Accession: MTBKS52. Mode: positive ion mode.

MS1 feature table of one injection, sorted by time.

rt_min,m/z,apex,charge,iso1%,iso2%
17.66,599.520,3.6e1,-,-,-
17.66,673.620,3.4e1,-,-,-
17.66,659.625,2.7e1,-,-,-
17.66,721.551,2.6e1,-,-,-
17.66,613.646,1.6e1,-,-,-
17.67,628.585,3.9e1,-,-,-
17.67,508.492,3.5e1,-,-,-
17.67,558.489,3.1e1,-,-,-
17.67,507.462,2.8e1,-,-,-
17.67,626.648,2.6e1,-,-,-
17.67,626.543,2.4e1,-,-,-
17.67,773.740,1.5e1,-,-,-
17.68,670.617,4.7e1,-,-,-
17.68,611.623,4.1e1,-,-,-
17.68,572.498,3.8e1,-,-,-
17.68,597.507,2.9e1,-,-,-
17.68,669.614,2.5e1,-,-,-
17.69,613.537,3.6e1,-,-,-
17.69,541.550,3.4e1,-,-,-
17.69,385.290,3.3e1,-,-,-
17.69,406.329,2.7e1,-,-,-
17.69,545.472,2.7e1,-,-,-
17.70,548.515,5.4e1,-,-,-
17.70,601.537,5.1e1,-,-,-
17.70,304.976,2.2e1,-,-,-
17.70,530.475,2.0e1,-,-,-
17.71,605.569,5.5e1,-,-,-
17.71,574.534,5.4e1,-,-,-
17.71,522.499,5.1e1,-,-,-
17.71,708.499,3.5e1,-,-,-
17.71,547.496,3.2e1,-,-,-
17.71,505.450,2.1e1,-,-,-
17.71,764.526,2.0e1,-,-,-
17.71,527.430,2.0e1,-,-,-
17.71,498.406,1.2e1,-,-,-
17.72,567.565,4.4e1,-,-,-
17.72,657.603,3.8e1,-,-,-
17.72,684.647,3.1e1,-,-,-
17.72,494.469,2.8e1,-,-,-
17.72,730.714,2.6e1,1,54,-
17.72,399.305,2.3e1,-,-,-
17.72,495.464,2.1e1,-,-,-
17.72,516.458,1.4e1,-,-,-
17.72,560.515,4.8e1,-,-,-
17.72,546.491,3.6e1,-,-,-
17.72,525.513,3.4e1,-,-,-
17.72,687.630,3.1e1,-,-,-
17.72,782.728,1.4e1,-,-,-
17.73,633.611,4.6e1,-,-,-
17.73,470.458,2.2e1,-,-,-
17.73,478.421,1.8e1,-,-,-
17.73,135.004,1.7e1,-,-,-
17.73,463.392,1.3e1,-,-,-
17.74,663.653,4.5e1,-,-,-
17.74,635.633,4.4e1,-,-,-
17.74,537.505,4.0e1,-,-,-
17.74,506.469,3.0e1,-,-,-
17.74,519.457,2.8e1,-,-,-
17.74,512.513,2.8e1,-,-,-
17.74,504.438,2.6e1,-,-,-
17.74,570.482,2.4e1,-,-,-
17.74,480.454,2.1e1,-,-,-
17.75,628.565,4.9e1,-,-,-
17.75,508.483,3.7e1,-,-,-
17.75,170.097,1.2e1,-,-,-
17.76,588.540,5.4e1,-,-,-
17.76,614.538,5.1e1,-,-,-
17.76,587.511,4.4e1,-,-,-
17.76,656.595,3.7e1,-,-,-
17.76,341.264,2.0e1,-,-,-
17.77,524.517,5.4e1,-,-,-
17.77,630.592,5.2e1,-,-,-
17.77,617.562,4.4e1,-,-,-
17.77,686.648,4.4e1,-,-,-
17.77,600.551,4.4e1,-,-,-
17.77,511.490,2.5e1,-,-,-
17.77,545.480,2.3e1,-,-,-
17.77,556.580,2.2e1,-,-,-
17.77,486.503,1.6e1,-,-,-
17.77,595.603,4.5e1,-,-,-
17.77,661.639,3.9e1,-,-,-
17.77,535.496,3.9e1,-,-,-
17.77,492.439,1.8e1,-,-,-
17.78,690.678,4.4e1,-,-,-
17.78,702.676,4.3e1,-,-,-
17.79,551.527,5.1e1,-,-,-
17.79,631.591,3.7e1,-,-,-
17.80,675.660,4.4e1,-,-,-
17.82,375.791,5.3e1,-,-,-
17.83,180.968,2.7e1,-,-,-
17.83,108.964,2.6e1,-,-,-
17.83,488.735,2.5e1,-,-,-
17.84,358.814,5.4e1,-,-,-
17.84,163.990,2.8e1,-,-,-
17.84,520.723,2.7e1,-,-,-
17.84,434.714,2.6e1,-,-,-
17.85,114.970,5.1e1,-,-,-
17.85,147.970,3.5e1,-,-,-
17.86,112.961,5.4e1,-,-,-
17.86,358.820,4.7e1,-,-,-
17.86,458.733,2.7e1,-,-,-
17.86,195.995,1.5e1,-,-,-
17.86,559.668,1.0e1,-,-,-
17.87,129.950,1.1e1,-,-,-
17.88,341.808,5.4e1,-,-,-
17.88,446.718,2.8e1,-,-,-
17.88,253.907,5.2e1,-,-,-
17.88,272.885,3.9e1,-,-,-
17.88,212.881,2.8e1,-,-,-
17.89,133.926,4.7e1,-,-,-
17.89,174.955,4.5e1,-,-,-
17.90,293.853,3.9e1,-,-,-
17.91,156.969,5.2e1,-,-,-
17.91,108.961,1.7e1,-,-,-
17.92,420.784,3.5e1,-,-,-
17.92,153.983,2.6e1,-,-,-
17.94,184.985,3.7e1,-,-,-
17.94,127.453,1.5e1,-,-,-
17.94,125.473,1.4e1,-,-,-
17.94,167.984,1.2e1,-,-,-
17.94,122.962,1.0e1,-,-,-
17.94,131.973,2.9e1,-,-,-
17.94,434.716,2.2e1,-,-,-
17.94,102.014,1.2e1,-,-,-
17.95,271.892,2.5e1,-,-,-
17.95,293.862,2.2e1,-,-,-
17.96,304.892,5.0e1,-,-,-
17.96,494.814,4.6e1,-,-,-
17.96,117.934,3.5e1,-,-,-
17.96,262.861,3.4e1,-,-,-
17.96,199.988,2.4e1,-,-,-
17.96,525.711,2.0e1,-,-,-
17.96,496.728,1.0e1,-,-,-
17.97,270.887,3.2e1,-,-,-
17.97,230.876,1.7e1,-,-,-
17.97,148.473,1.3e1,-,-,-
17.97,218.866,8.6e0,-,-,-
17.97,313.913,8.1e0,-,-,-
17.98,145.929,4.2e1,-,-,-
17.98,127.967,2.4e1,-,-,-
17.99,185.989,3.4e1,-,-,-
17.99,294.865,2.3e1,-,-,-
17.99,109.020,1.9e1,-,-,-
17.99,134.479,8.1e0,-,-,-
17.99,512.820,4.0e1,-,-,-
17.99,146.979,1.8e1,-,-,-
17.99,206.431,1.4e1,-,-,-
18.00,110.519,3.9e1,-,-,-
18.00,144.983,3.0e1,-,-,-
18.02,512.828,3.5e1,-,-,-
18.02,305.892,2.4e1,-,-,-
18.02,213.893,1.5e1,-,-,-
18.02,328.914,7.5e0,-,-,-
18.03,117.937,2.6e1,-,-,-
18.03,155.993,2.3e1,-,-,-
18.03,492.816,8.1e0,-,-,-
18.04,263.864,4.3e1,-,-,-
18.04,183.984,2.2e1,-,-,-
18.04,404.804,1.3e1,-,-,-
18.04,208.426,9.1e0,-,-,-
18.04,482.734,8.1e0,-,-,-
18.04,122.965,8.1e0,-,-,-
18.05,115.969,4.2e1,-,-,-
18.05,260.877,3.9e1,-,-,-
18.05,480.723,3.4e1,-,-,-
18.05,126.965,3.2e1,-,-,-
18.05,112.015,3.2e1,-,-,-
18.05,406.803,2.4e1,-,-,-
18.05,238.370,2.3e1,-,-,-
18.05,137.992,1.2e1,-,-,-
18.05,452.768,7.1e0,-,-,-
18.05,581.645,7.1e0,-,-,-
18.06,145.934,4.5e1,-,-,-
18.06,127.959,1.3e1,-,-,-
18.06,117.963,1.1e1,-,-,-
18.07,256.890,3.1e1,-,-,-
18.07,131.932,2.0e1,-,-,-
18.07,410.780,1.3e1,-,-,-
18.09,304.889,3.8e1,-,-,-
18.09,138.989,1.8e1,-,-,-
18.09,365.791,1.1e1,-,-,-
18.10,247.864,2.3e1,-,-,-
18.10,183.990,2.3e1,-,-,-
18.10,470.799,1.0e1,-,-,-
18.10,293.842,9.1e0,-,-,-
18.10,305.898,2.3e1,1,34,-
18.10,278.877,7.1e0,-,-,-
18.11,259.890,5.2e1,-,-,-
18.11,285.891,2.4e1,-,-,-
18.11,218.871,1.8e1,-,-,-
18.11,100.013,8.1e0,-,-,-
18.12,124.959,1.0e1,-,-,-
18.12,225.892,9.1e0,-,-,-
18.13,453.781,4.6e1,-,-,-
18.13,275.892,3.6e1,-,-,-
18.14,127.964,1.1e1,-,-,-
18.15,217.863,1.4e1,-,-,-
18.15,117.969,1.1e1,-,-,-
18.15,148.975,7.7e0,-,-,-
18.16,245.867,7.3e0,-,-,-
